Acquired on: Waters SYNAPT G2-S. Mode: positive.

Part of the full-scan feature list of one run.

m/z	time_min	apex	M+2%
247.169	6.57	2.6e3	-
233.153	6.57	2.6e3	-
261.147	6.57	2.4e3	-
177.164	6.57	1.7e3	-
353.247	6.65	2.7e3	-
371.257	6.65	2.5e3	-
231.137	6.65	2.4e3	-
245.153	6.65	2.2e3	-
339.177	6.65	2.0e3	-
191.143	6.65	1.6e3	-
407.203	6.65	9.9e2	-
295.186	6.65	9.4e2	-
263.163	6.71	2.5e3	-
193.122	6.71	2.2e3	-
553.259	6.71	2.2e3	-
259.131	6.71	1.7e3	-
207.138	6.71	1.5e3	-
277.178	6.71	1.1e3	-
105.070	6.79	2.7e3	-
393.224	6.79	2.6e3	-
173.133	6.79	2.4e3	-
395.239	6.79	2.0e3	-
275.200	6.79	1.8e3	-
397.309	6.79	1.5e3	-
360.216	6.79	1.3e3	-
521.269	6.79	1.3e3	-
207.102	6.79	1.0e3	-
243.210	6.85	2.7e3	-
261.184	6.85	2.5e3	-
539.280	6.85	2.2e3	-
353.194	6.85	2.1e3	-
283.168	6.85	2.0e3	-
379.209	6.85	1.7e3	-
249.184	6.85	1.6e3	-
537.265	6.85	1.6e3	-
373.198	6.85	1.3e3	-
401.214	6.85	1.1e3	-
137.096	6.85	7.6e2	-
175.148	6.91	2.5e3	-
365.193	6.91	2.5e3	-
377.229	6.91	2.4e3	-
350.231	6.91	2.2e3	-
347.183	6.91	2.1e3	-
391.208	6.91	1.7e3	-
309.203	6.91	1.5e3	-
425.212	6.91	1.5e3	-
375.213	6.91	1.5e3	-
375.179	6.91	1.4e3	-
429.242	6.91	8.9e2	-
239.162	6.99	2.7e3	-
409.218	6.99	2.3e3	-
291.157	6.99	2.0e3	-
525.264	6.99	9.5e2	-
365.229	6.99	7.7e2	-
215.179	7.05	2.4e3	-
449.250	7.05	2.2e3	-
523.249	7.05	2.0e3	-
563.281	7.05	1.8e3	-
263.200	7.05	1.8e3	-
337.198	7.05	1.5e3	-
273.146	7.05	1.5e3	-
303.194	7.05	1.3e3	-
291.231	7.05	1.1e3	-
345.166	7.05	7.6e2	-
481.238	7.05	7.0e2	-
252.159	7.13	2.0e3	-
331.188	7.13	1.9e3	-
559.322	7.13	1.8e3	-
140.068	7.13	1.7e3	-
467.224	7.13	1.7e3	-
378.260	7.13	1.6e3	-
469.240	7.13	1.3e3	-
279.194	7.13	8.1e2	-
366.264	7.19	2.4e3	-
203.179	7.19	1.8e3	-
251.181	7.19	1.3e3	-
493.239	7.19	8.0e2	-
287.101	7.19	4.9e2	-
190.933	7.19	4.8e2	-
485.265	7.27	1.2e3	-
308.206	7.27	9.8e2	-
439.230	7.27	9.6e2	-
481.277	7.27	5.4e2	-
201.956	7.27	4.0e2	-
401.227	7.33	1.6e3	-
337.235	7.33	1.5e3	-
125.987	7.33	6.4e2	-
519.254	7.33	6.0e2	-
483.256	7.39	1.8e3	-
410.288	7.39	1.8e3	-
359.219	7.39	1.7e3	-
495.253	7.39	1.2e3	-
361.234	7.39	7.4e2	-
479.263	7.39	7.1e2	-
297.145	7.39	7.0e2	-
491.260	7.39	6.0e2	-
257.190	7.47	6.9e2	-
251.162	7.47	4.8e2	-
303.234	7.47	3.7e2	-
112.967	7.47	3.7e2	-
355.187	7.47	3.6e2	-
140.991	7.47	3.2e2	-
399.324	7.53	1.4e3	-
195.138	7.53	1.4e3	-
405.225	7.53	1.2e3	-
471.255	7.53	1.1e3	-
345.240	7.53	1.0e3	-
285.145	7.53	7.6e2	-
633.358	7.53	6.9e2	-
295.224	7.53	6.5e2	-
333.207	7.53	5.3e2	-
483.290	7.53	4.9e2	-
287.201	7.53	4.1e2	-
301.142	7.53	3.4e2	-
321.241	7.53	2.7e2	-
336.157	7.61	2.7e3	-
449.249	7.61	2.5e3	-
493.275	7.61	1.5e3	-
191.106	7.61	9.0e2	-
175.112	7.61	3.9e2	-
261.185	7.67	2.5e3	-
229.195	7.67	2.0e3	-
345.202	7.67	6.5e2	-
349.235	7.67	5.6e2	-
339.214	7.67	5.3e2	-
379.241	7.67	3.6e2	-
313.177	7.67	3.4e2	-
189.164	7.75	2.4e3	-
350.253	7.75	2.3e3	-
367.207	7.75	2.1e3	-
265.177	7.75	2.0e3	-
275.162	7.75	2.0e3	-
207.175	7.75	1.5e3	-
371.161	7.75	5.4e2	-
305.209	7.75	5.0e2	-
343.187	7.75	4.7e2	-
333.204	7.86	1.9e3	-
287.161	7.86	7.1e2	-
311.219	7.86	3.6e2	-
329.209	7.94	2.1e3	-
279.232	7.94	1.1e3	-
335.222	7.94	5.1e2	-
233.079	7.94	4.4e2	-
359.214	7.94	3.1e2	-
137.097	7.94	2.3e2	-
141.984	8.00	1.7e3	-
293.210	8.00	1.1e3	-
122.097	8.00	3.2e2	-
323.161	8.08	8.4e2	-
102.955	8.08	4.2e2	-
193.131	8.08	3.6e2	-
351.213	8.13	9.8e2	-
273.094	8.13	3.9e2	-
132.056	8.13	3.0e2	-
307.223	8.13	2.8e2	-
105.954	8.21	4.4e2	-
115.964	8.27	2.0e3	-
436.345	8.27	9.1e2	-
622.686	8.33	2.0e3	-
249.183	8.33	9.3e2	-
315.195	8.33	8.9e2	-
174.090	8.33	4.7e2	-
799.447	8.41	2.6e3	-
677.914	8.41	2.4e3	-
713.427	8.41	2.0e3	-
735.439	8.41	2.0e3	-
385.177	8.41	1.9e3	-
598.662	8.41	1.5e3	-
554.634	8.41	1.5e3	-
569.312	8.41	1.4e3	-
622.343	8.41	1.4e3	-
669.904	8.41	1.4e3	-
577.344	8.41	1.3e3	-
647.391	8.41	1.2e3	-
636.400	8.41	1.0e3	-
722.431	8.41	1.0e3	-
600.332	8.41	9.5e2	-
628.348	8.41	9.1e2	-
658.412	8.41	8.9e2	-
692.374	8.41	8.5e2	-
321.203	8.41	8.2e2	-
648.342	8.41	3.9e2	-
655.901	8.47	2.6e3	-
570.328	8.47	2.4e3	-
644.353	8.47	2.4e3	-
175.149	8.47	1.1e3	-
625.377	8.47	8.5e2	-
703.901	8.47	6.6e2	-
143.981	8.47	3.5e2	-
125.070	8.47	2.6e2	-
100.957	8.55	2.3e3	-
124.965	8.55	1.4e3	-
263.199	8.55	1.1e3	-
117.960	8.55	9.7e2	-
143.959	8.55	5.1e2	-
526.304	8.55	4.0e2	-
233.078	8.61	4.3e2	-
153.066	8.69	3.3e2	-
677.363	8.74	2.2e3	-
721.386	8.74	1.6e3	-
279.192	8.74	1.5e3	-
100.510	8.74	6.5e2	-
277.213	8.80	2.0e3	-
149.024	8.80	1.1e3	-
126.960	8.80	6.4e2	-
661.398	8.88	1.9e3	-
429.241	8.88	1.5e3	-
133.064	8.88	1.5e3	-
613.337	8.88	1.2e3	-
558.653	8.94	2.3e3	-
588.338	8.94	2.3e3	-
603.014	8.94	1.9e3	-
573.663	8.94	1.9e3	-
779.982	8.94	1.8e3	-
713.944	8.94	1.4e3	-
559.320	8.94	1.4e3	-
801.995	8.94	1.3e3	-
349.234	8.94	9.7e2	-
255.232	8.94	9.7e2	-
156.042	8.94	6.8e2	-
185.115	8.94	3.9e2	-
680.381	9.02	2.4e3	-
725.410	9.02	1.6e3	-
327.250	9.02	1.6e3	-
345.237	9.02	1.5e3	-
658.370	9.02	1.4e3	-
670.418	9.02	8.9e2	-
165.991	9.02	5.3e2	-
530.356	9.08	2.1e3	-
283.224	9.08	2.0e3	-
291.229	9.08	1.5e3	-
713.416	9.08	1.0e3	-
751.516	9.08	4.1e2	-
363.250	9.16	2.6e3	-
619.437	9.16	2.2e3	-
550.430	9.16	1.4e3	-
475.297	9.16	7.6e2	-
350.265	9.22	2.5e3	-
309.204	9.22	1.7e3	-
663.465	9.22	1.2e3	-
343.222	9.22	8.9e2	-
242.847	9.22	5.0e2	-
721.504	9.28	1.6e3	-
307.224	9.28	6.9e2	-
118.066	9.28	6.6e2	-
677.475	9.36	1.4e3	-
305.244	9.36	1.3e3	-
467.305	9.36	1.2e3	-
177.113	9.36	9.0e2	-
580.424	9.36	4.6e2	-
104.071	9.36	3.2e2	-
557.092	9.42	2.2e3	-
283.263	9.42	7.9e2	-
362.302	9.42	6.7e2	-
152.022	9.42	6.4e2	-
245.098	9.42	6.2e2	-
353.135	9.42	6.2e2	-
136.049	9.42	5.8e2	-
157.083	9.42	4.4e2	-
229.069	9.42	3.8e2	-
827.476	9.50	1.6e3	-
597.349	9.50	1.5e3	-
501.374	9.50	1.1e3	-
691.493	9.50	1.1e3	-
319.259	9.50	1.0e3	-
664.516	9.50	5.0e2	-
137.072	9.50	4.7e2	-
229.157	9.50	4.5e2	-
395.240	9.50	4.1e2	-
391.281	9.50	3.5e2	-
182.058	9.50	3.3e2	-
577.242	9.50	3.2e2	-
642.384	9.56	1.4e3	-
647.432	9.56	6.8e2	-
707.488	9.56	6.7e2	-
230.146	9.56	6.1e2	-
402.356	9.56	4.2e2	-
185.889	9.56	4.0e2	-
256.263	9.64	2.6e3	-
184.889	9.64	2.6e3	-
547.358	9.64	2.3e3	-
114.067	9.64	1.5e3	-
329.224	9.64	8.4e2	-
216.837	9.64	8.2e2	-
136.022	9.64	6.9e2	-
336.837	9.64	6.0e2	-
138.055	9.64	5.8e2	-
398.241	9.64	4.1e2	-
103.076	9.64	3.3e2	-
167.080	9.64	3.1e2	-
301.075	9.70	2.1e3	-
132.078	9.70	8.9e2	-
207.110	9.70	8.3e2	-
429.236	9.70	7.4e2	-
336.129	9.70	6.9e2	-
399.248	9.70	4.3e2	-
360.362	9.70	3.7e2	-
271.114	9.70	3.4e2	-
343.131	9.75	2.1e3	-
360.243	9.75	1.3e3	-
282.221	9.75	1.1e3	-
369.261	9.75	1.0e3	-
224.029	9.75	8.4e2	-
471.327	9.75	8.4e2	-
359.104	9.75	7.7e2	-
149.083	9.75	5.9e2	-
359.203	9.75	4.8e2	-
153.066	9.75	3.5e2	-
149.024	9.75	2.6e2	-
327.099	9.83	2.1e3	-
427.300	9.83	1.6e3	-
383.275	9.83	1.4e3	-
609.357	9.83	1.0e3	-
252.876	9.83	8.9e2	-
482.312	9.83	6.9e2	-
343.075	9.83	6.1e2	-
329.191	9.83	5.0e2	-
303.105	9.83	5.0e2	-
171.100	9.89	1.5e3	-
200.863	9.89	1.5e3	-
250.179	9.89	9.4e2	-
268.850	9.89	7.3e2	-
350.254	9.89	7.2e2	-
220.112	9.89	6.8e2	-
379.112	9.89	6.7e2	-
589.428	9.89	6.7e2	-
382.316	9.89	5.3e2	-
447.099	9.89	4.4e2	-
152.082	9.89	4.0e2	-
540.799	9.89	4.0e2	-
802.799	9.89	2.7e2	-
561.369	9.97	9.1e2	-
293.172	9.97	3.3e2	-
185.115	10.03	8.5e2	-
151.087	10.03	4.8e2	-
467.272	10.03	2.7e2	-
279.093	10.11	2.2e3	-
261.109	10.11	1.9e3	-
466.318	10.11	1.8e3	-
465.316	10.11	1.3e3	-
236.168	10.11	1.2e3	-
166.084	10.11	8.4e2	-
258.279	10.11	8.0e2	-
377.210	10.11	7.5e2	-
239.088	10.11	7.5e2	-
231.120	10.11	5.9e2	-
193.132	10.11	5.5e2	-
307.188	10.11	5.2e2	-
279.194	10.11	5.0e2	-
229.104	10.11	4.6e2	-
302.078	10.11	4.4e2	-
338.108	10.11	3.9e2	-
333.151	10.11	3.8e2	-
190.097	10.11	3.8e2	-
323.182	10.11	2.9e2	-
361.146	10.17	1.4e3	-
135.003	10.17	6.3e2	-
189.113	10.17	5.3e2	-
313.234	10.17	4.6e2	-
259.080	10.17	2.7e2	-
249.146	10.17	2.7e2	-
165.050	10.17	2.4e2	-
284.294	10.22	1.4e3	-
179.064	10.22	1.4e3	-
708.805	10.22	3.4e2	-
339.287	10.30	1.2e3	-
231.121	10.30	7.4e2	-
121.040	10.30	3.8e2	-
190.134	10.30	3.6e2	-
333.333	10.30	2.9e2	-
623.375	10.36	1.1e3	-
187.126	10.36	1.0e3	-
214.112	10.36	4.8e2	-
443.182	10.36	4.3e2	-
333.153	10.36	4.1e2	-
284.823	10.36	3.4e2	-
802.788	10.36	2.8e2	-
161.108	10.36	2.6e2	-
150.091	10.36	2.5e2	-
199.180	10.44	1.2e3	-
230.142	10.44	1.2e3	-
271.187	10.44	9.2e2	-
320.864	10.44	5.4e2	-
610.178	10.44	4.5e2	-
114.092	10.44	4.1e2	-
427.211	10.44	3.3e2	-
113.964	10.44	3.3e2	-
286.953	10.44	2.6e2	-
245.099	10.50	1.3e3	-
452.831	10.50	5.0e2	-
370.868	10.50	3.9e2	-
705.506	10.58	1.9e3	-
171.149	10.58	1.8e3	-
846.002	10.58	1.6e3	-
305.155	10.58	4.5e2	-
189.052	10.58	4.0e2	-
399.309	10.58	3.4e2	-
138.103	10.64	1.0e3	-
781.148	10.64	5.8e2	-
478.834	10.64	3.9e2	-
